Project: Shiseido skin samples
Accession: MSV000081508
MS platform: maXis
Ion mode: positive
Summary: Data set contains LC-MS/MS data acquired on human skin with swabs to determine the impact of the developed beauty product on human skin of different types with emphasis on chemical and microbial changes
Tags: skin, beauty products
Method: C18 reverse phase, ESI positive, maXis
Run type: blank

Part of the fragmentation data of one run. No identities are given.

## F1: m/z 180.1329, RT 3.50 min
84.959;67%  97.008;100%  97.046;25%  108.037;23%  115.011;26%  117.047;45%  121.023;32%  121.121;22%  122.055;27%  130.068;30%  139.033;22%  139.055;48%  143.003;22%  143.014;26%  145.015;22%  161.010;35%  161.058;19%  163.027;27%  163.079;29%  163.101;23%  164.119;13%  168.987;24%

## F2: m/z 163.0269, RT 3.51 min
84.959;61%  91.059;100%  102.969;54%  120.971;49%  121.053;90%

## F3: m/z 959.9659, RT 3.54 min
83.023;14%  405.976;24%  416.998;24%  494.782;19%  504.240;17%  508.835;39%  513.956;20%  525.185;25%  558.326;25%  580.665;7%  582.269;7%  678.691;28%  690.052;27%  716.071;24%  801.786;10%  829.997;12%  843.665;33%  855.929;17%  858.663;10%  890.711;38%  920.602;14%  959.971;100%

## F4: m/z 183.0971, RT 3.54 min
85.962;11%  97.009;38%  99.003;100%  103.075;9%  117.014;16%  117.893;3%  121.120;12%  136.095;10%  141.047;15%  147.115;16%

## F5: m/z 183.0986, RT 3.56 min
80.992;24%  97.009;26%  99.003;100%  107.067;15%  109.048;16%  117.011;12%  124.044;17%  131.068;17%  131.108;10%  140.029;12%  141.057;17%  159.062;15%  165.049;3%

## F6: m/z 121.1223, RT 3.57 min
79.075;39%  102.974;6%  103.112;79%  104.114;5%  121.123;100%

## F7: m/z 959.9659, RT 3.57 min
470.795;10%  503.773;12%  529.524;16%  566.764;14%  595.730;11%  701.665;17%  736.688;15%  753.213;16%  759.910;14%  765.788;13%  774.657;11%  782.294;23%  791.870;14%  828.745;14%  832.792;14%  844.668;11%  844.905;19%  861.804;13%  865.221;15%  957.991;18%  958.054;13%  959.970;100%

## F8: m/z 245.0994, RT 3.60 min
107.085;13%  124.084;11%  133.086;11%  145.035;14%  161.012;13%  162.006;9%  166.091;18%  175.038;17%  179.041;16%  180.025;11%  181.038;27%  185.018;10%  185.080;11%  203.032;12%  205.077;14%  245.099;100%

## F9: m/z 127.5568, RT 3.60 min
85.835;9%  115.004;44%  116.545;100%

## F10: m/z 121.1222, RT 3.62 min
79.076;37%  84.961;11%  103.111;61%  121.121;100%

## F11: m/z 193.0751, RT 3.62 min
91.877;5%  98.068;24%  115.007;18%  117.023;26%  117.087;21%  131.068;22%  133.016;42%  133.085;32%  135.030;11%  151.001;20%  151.025;18%  153.045;14%  170.999;20%  171.028;14%  175.062;35%  189.041;12%  191.037;22%  193.075;100%

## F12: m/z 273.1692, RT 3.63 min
107.071;15%  191.058;22%  232.106;21%  233.071;17%  254.998;12%  255.246;18%  273.169;100%

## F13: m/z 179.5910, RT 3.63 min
84.959;72%  87.028;59%  89.909;9%  90.064;56%  96.103;7%  97.005;100%  98.012;78%  102.971;92%  103.076;36%  106.019;55%  138.047;28%  139.055;37%  145.020;56%  148.063;80%  151.091;35%  154.962;54%  161.008;24%  163.025;74%  170.998;45%

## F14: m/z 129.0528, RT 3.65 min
128.110;6%  129.051;100%  129.083;11%  129.270;3%

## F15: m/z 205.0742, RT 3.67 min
84.963;29%  125.990;14%  127.028;27%  146.999;27%  162.007;34%  163.031;19%  165.005;10%  165.028;13%  174.096;17%  177.018;16%  178.126;25%  180.023;17%  181.038;100%  181.067;4%  181.223;7%  186.123;4%  187.078;12%  189.082;6%  202.044;14%

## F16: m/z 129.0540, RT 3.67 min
128.142;10%  128.957;9%  129.052;100%  129.094;16%  129.105;13%

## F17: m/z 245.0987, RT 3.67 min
109.059;8%  115.038;12%  121.103;15%  144.001;12%  153.052;22%  179.019;13%  181.044;12%  186.154;4%  203.029;14%  203.066;8%  205.089;29%  245.096;100%

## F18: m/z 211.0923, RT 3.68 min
76.043;32%  114.951;18%  126.998;100%  139.058;32%  145.011;28%  151.024;23%  151.094;25%  163.045;32%  168.033;24%  169.061;21%  174.989;23%  175.098;35%  195.122;24%

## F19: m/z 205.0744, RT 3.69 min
84.957;28%  102.969;23%  120.977;7%  138.990;27%  163.025;50%  163.113;28%  165.003;29%  165.989;13%  172.131;30%  180.090;21%  181.036;100%  189.103;27%  199.048;44%

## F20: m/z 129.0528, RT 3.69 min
92.939;4%  115.005;8%  129.054;100%

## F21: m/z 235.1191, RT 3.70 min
115.010;17%  135.028;20%  147.008;10%  148.988;12%  149.993;12%  174.019;11%  174.968;17%  175.069;23%  176.050;16%  177.081;22%  179.003;9%  184.086;15%  193.051;24%  193.076;100%  195.090;23%  202.095;16%  207.056;56%  211.090;12%  215.027;17%  215.105;21%  217.107;18%  232.921;11%

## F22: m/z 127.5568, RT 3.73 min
113.966;58%  125.051;100%

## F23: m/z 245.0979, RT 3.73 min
100.995;17%  120.991;15%  125.988;28%  138.994;10%  143.007;22%  143.994;40%  145.019;12%  145.035;12%  161.009;11%  162.008;99%  163.030;45%  164.188;9%  179.023;42%  180.017;9%  181.036;60%  185.082;17%  197.029;11%  203.032;34%  204.031;10%  204.057;11%  239.076;11%  245.100;100%

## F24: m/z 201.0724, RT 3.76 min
89.025;12%  90.950;16%  95.981;2%  132.930;3%  159.012;10%  159.964;8%  161.011;7%  168.987;13%  170.057;15%  176.983;9%  178.984;14%  201.075;100%

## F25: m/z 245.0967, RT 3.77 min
84.014;4%  125.984;10%  145.032;33%  161.015;19%  163.046;17%  167.073;13%  180.036;19%  181.040;40%  185.066;13%  193.945;19%  203.030;15%  205.012;14%  209.068;17%  229.008;17%  243.171;22%  245.098;100%

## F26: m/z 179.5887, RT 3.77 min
84.965;33%  89.060;27%  97.006;100%  100.992;29%  102.971;26%  120.979;21%  121.124;48%  139.049;22%  139.070;28%  141.008;16%  145.010;17%  151.096;38%  153.043;17%  154.961;46%  157.068;19%  161.010;16%  163.028;61%  164.102;15%

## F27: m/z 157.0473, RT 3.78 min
84.964;6%  107.043;7%  116.048;35%  125.055;11%  126.051;10%  133.017;4%  135.008;7%  151.041;7%  153.045;5%  157.048;100%

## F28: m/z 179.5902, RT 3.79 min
84.961;45%  97.009;100%  99.035;29%  102.973;24%  117.059;21%  119.057;28%  121.125;27%  123.043;18%  137.039;21%  138.994;14%  139.037;16%  139.055;48%  141.003;16%  142.976;22%  144.115;21%  145.016;18%  150.974;19%  151.096;28%  153.053;27%  161.015;24%  163.029;59%  163.057;20%

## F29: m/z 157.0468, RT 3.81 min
96.032;14%  105.037;6%  115.004;4%  116.048;24%  116.883;2%  117.043;8%  125.055;14%  135.034;6%  139.106;4%  157.047;100%

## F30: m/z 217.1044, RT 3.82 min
90.940;3%  92.953;2%  106.977;6%  145.059;1%  157.046;5%  157.086;3%  158.047;4%  161.007;7%  163.081;8%  168.079;7%  174.021;8%  174.987;19%  176.004;8%  193.052;5%  194.989;4%  201.062;4%  201.099;6%  215.122;4%  217.104;100%

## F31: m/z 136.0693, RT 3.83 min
93.034;100%

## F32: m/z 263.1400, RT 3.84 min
84.962;8%  96.957;5%  101.063;5%  102.969;5%  125.093;6%  143.002;14%  145.015;10%  158.975;9%  161.014;54%  162.019;5%  163.028;54%  177.979;6%  179.022;100%  180.016;6%  181.038;89%  197.033;9%  203.052;8%  205.076;5%  221.068;20%  221.920;5%  223.054;8%  263.143;8%

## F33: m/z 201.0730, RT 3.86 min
118.044;4%  118.940;4%  119.070;6%  133.025;4%  136.048;5%  136.950;4%  161.014;2%  176.982;4%  179.023;14%  193.034;6%  194.079;7%  195.092;12%  201.073;100%

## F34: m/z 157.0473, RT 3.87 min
87.029;27%  96.035;21%  102.093;24%  116.052;12%  125.051;23%  126.065;22%  128.060;18%  133.016;18%  133.033;15%  139.143;15%  151.025;17%  157.046;100%

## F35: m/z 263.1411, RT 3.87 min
84.959;26%  102.973;5%  129.052;5%  143.004;18%  145.016;10%  159.967;6%  161.013;48%  162.012;7%  163.026;20%  179.021;100%  181.039;86%  185.038;4%  191.094;4%  191.179;6%  194.989;8%  197.038;5%  204.054;6%  207.054;5%  212.071;4%  218.987;4%  221.068;9%  223.085;9%

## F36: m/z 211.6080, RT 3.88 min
95.050;63%  108.986;54%  121.068;58%  127.003;100%  132.967;74%  140.072;86%  153.043;55%  157.980;17%  158.975;19%  160.073;53%  161.095;60%  168.022;53%  168.980;61%  169.041;59%  177.108;48%  193.104;50%  193.136;36%  195.123;62%  201.065;46%  202.060;43%  207.014;28%  210.107;43%

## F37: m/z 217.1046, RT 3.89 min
130.979;3%  133.017;2%  151.026;3%  153.049;5%  157.048;3%  157.096;3%  158.023;3%  158.154;4%  168.084;16%  171.874;1%  175.083;8%  176.981;1%  177.010;6%  177.098;3%  179.022;4%  191.034;2%  193.073;4%  195.071;3%  201.149;4%  209.950;4%  217.104;100%

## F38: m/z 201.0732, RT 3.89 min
84.964;7%  106.877;1%  119.001;6%  128.051;11%  136.955;9%  148.064;19%  161.008;6%  169.034;4%  174.047;5%  179.017;8%  183.154;5%  195.050;7%  197.035;4%  201.074;100%

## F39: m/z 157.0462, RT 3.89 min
78.022;11%  105.040;10%  116.049;9%  125.038;8%  126.039;8%  151.026;15%  157.045;100%

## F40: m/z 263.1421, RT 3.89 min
84.959;18%  102.971;5%  120.984;5%  127.156;6%  138.989;5%  143.000;8%  145.016;11%  161.013;49%  162.009;8%  163.027;64%  178.971;8%  179.022;99%  179.050;5%  180.018;11%  181.038;100%  190.869;6%  194.990;5%  200.102;12%  203.058;8%  219.026;7%  221.069;8%  223.081;8%

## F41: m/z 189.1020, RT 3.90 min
116.052;38%  116.967;39%  128.111;52%  132.961;36%  133.012;5%  147.013;30%  148.068;100%  148.987;27%  151.026;40%  156.030;43%  157.075;97%  166.001;36%  168.076;42%  174.041;73%  176.064;42%

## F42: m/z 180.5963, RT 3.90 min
96.033;25%  97.007;75%  132.024;27%  137.006;9%  138.032;19%  138.992;17%  139.055;100%  141.053;16%  148.069;20%  151.029;15%  152.988;15%  156.068;22%  157.064;19%  158.047;8%  161.961;5%  163.023;43%  165.111;18%  176.056;3%

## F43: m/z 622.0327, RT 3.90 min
248.924;14%  320.220;16%  322.893;17%  324.887;12%  331.952;13%  336.929;14%  361.967;18%  395.472;14%  398.861;17%  428.821;15%  453.845;21%  464.564;20%  471.817;13%  538.839;13%  541.032;16%  551.219;13%  561.527;12%  576.801;11%  577.770;14%  579.552;18%  600.679;21%  622.027;100%

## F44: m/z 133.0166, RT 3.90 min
86.095;67%  86.118;60%  87.045;100%  97.991;39%  115.065;91%

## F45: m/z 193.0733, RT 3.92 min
123.041;64%  132.999;50%  133.018;100%  135.032;49%  138.094;24%  146.992;12%  169.043;68%  173.075;81%  175.061;24%  175.089;67%  176.976;70%  177.074;64%

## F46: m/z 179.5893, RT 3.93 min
81.015;21%  84.960;100%  97.009;39%  99.035;32%  101.043;26%  119.070;39%  121.124;22%  126.905;6%  136.948;24%  139.042;37%  139.057;37%  144.930;5%  145.015;10%  154.976;28%  158.068;30%  160.988;26%  161.012;27%  161.063;30%  163.029;39%

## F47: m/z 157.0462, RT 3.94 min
113.056;12%  114.039;14%  125.055;12%  139.075;12%  157.047;100%

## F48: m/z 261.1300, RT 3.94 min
83.022;4%  84.962;22%  140.959;7%  143.001;17%  145.020;8%  158.966;7%  161.011;26%  161.184;3%  162.016;6%  174.999;6%  176.980;55%  177.979;9%  179.021;74%  194.988;20%  195.985;4%  201.038;7%  203.041;7%  208.885;5%  215.085;7%  219.026;11%  237.036;7%  261.132;100%

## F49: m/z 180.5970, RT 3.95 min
78.998;21%  84.959;60%  97.007;100%  121.120;37%  130.052;11%  139.055;30%  139.079;6%  145.019;23%  154.089;13%  163.028;34%  164.030;12%  172.925;3%

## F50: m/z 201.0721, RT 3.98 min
97.967;7%  108.043;11%  122.977;6%  127.108;6%  128.075;6%  129.052;13%  134.955;4%  134.975;6%  135.046;7%  148.997;7%  161.009;5%  176.984;9%  179.024;27%  181.036;10%  201.075;100%

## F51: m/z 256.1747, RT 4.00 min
154.987;32%  160.109;31%  161.126;29%  165.128;40%  166.093;41%  170.982;31%  172.990;48%  181.973;6%  197.079;16%  214.075;64%  217.014;18%  219.071;48%  234.143;38%  235.130;31%  237.029;32%  239.093;49%  239.147;100%  239.202;33%  240.158;40%

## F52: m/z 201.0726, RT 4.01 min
84.963;8%  117.026;3%  139.040;4%  140.098;5%  141.094;4%  141.954;4%  149.133;6%  161.011;4%  175.076;3%  179.022;5%  179.110;8%  194.077;4%  201.074;100%

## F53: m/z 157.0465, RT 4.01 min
102.969;14%  105.040;36%  107.044;18%  111.081;19%  117.054;18%  133.017;42%  139.091;23%  139.114;16%  151.029;14%  157.047;100%

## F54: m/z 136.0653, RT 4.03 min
103.072;100%  118.874;22%

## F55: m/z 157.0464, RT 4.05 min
102.094;19%  105.038;17%  108.050;54%  114.067;20%  116.048;91%  116.979;3%  117.852;8%  125.055;44%  128.108;19%  133.063;3%  151.027;23%  157.047;100%

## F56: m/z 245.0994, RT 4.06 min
117.040;8%  152.082;5%  161.051;3%  163.050;7%  166.114;5%  173.135;3%  180.172;4%  181.036;8%  185.038;9%  199.092;9%  203.033;7%  212.916;9%  226.191;9%  226.258;2%  245.099;100%

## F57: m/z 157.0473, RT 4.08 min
78.023;8%  96.034;7%  105.037;13%  116.048;8%  125.055;6%  138.149;7%  151.028;6%  157.046;100%

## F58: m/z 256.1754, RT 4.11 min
125.078;18%  131.088;21%  133.088;17%  137.058;25%  152.943;20%  188.970;14%  193.053;20%  195.123;32%  205.113;30%  212.942;20%  231.064;16%  238.088;24%  239.150;100%

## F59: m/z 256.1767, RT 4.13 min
88.949;29%  98.985;32%  131.991;39%  135.033;19%  156.008;39%  173.006;34%  177.079;42%  193.076;32%  194.919;46%  195.008;39%  196.960;41%  213.035;30%  215.057;33%  216.129;43%  217.028;9%  219.126;42%  231.067;29%  239.157;100%  239.234;25%  240.150;29%

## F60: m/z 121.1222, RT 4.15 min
79.076;33%  84.961;7%  102.973;8%  103.113;94%  121.121;100%

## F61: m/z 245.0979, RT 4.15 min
84.961;12%  120.981;14%  125.984;8%  131.114;2%  145.021;8%  145.030;11%  147.047;8%  158.984;12%  161.012;20%  162.006;25%  163.031;12%  169.085;6%  170.970;16%  181.011;9%  181.037;41%  185.009;12%  186.000;9%  203.035;13%  206.031;5%  210.090;7%  216.123;9%  245.098;100%

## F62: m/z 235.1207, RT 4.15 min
115.009;53%  123.024;22%  124.021;19%  145.017;27%  147.106;35%  151.024;29%  153.043;21%  169.055;39%  173.084;30%  175.041;24%  175.061;74%  175.095;25%  189.037;28%  192.047;20%  193.049;36%  193.072;100%  194.033;21%  195.086;26%  207.059;24%  217.098;23%  225.012;21%  226.063;22%

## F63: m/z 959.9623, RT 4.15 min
174.034;22%  192.068;23%  336.838;15%  498.991;13%  530.793;22%  674.984;22%  690.820;18%  694.021;18%  767.794;26%  790.805;15%  807.789;18%  820.688;22%  847.845;20%  852.713;18%  857.045;22%  859.039;17%  863.094;23%  902.099;18%  915.935;15%  957.986;30%  958.041;20%  959.960;100%
